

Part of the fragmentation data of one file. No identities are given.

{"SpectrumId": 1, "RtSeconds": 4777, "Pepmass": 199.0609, "mz": [108.0215, 110.0382, 120.0203, 121.0296, 123.0443, 125.0238, 140.0477, 140.0558, 140.0733, 141.0698, 155.0707, 166.0265, 166.8732, 181.0493], "relInt": [5, 7, 7, 8, 12, 20, 100, 22, 5, 6, 23, 5, 7, 19]}
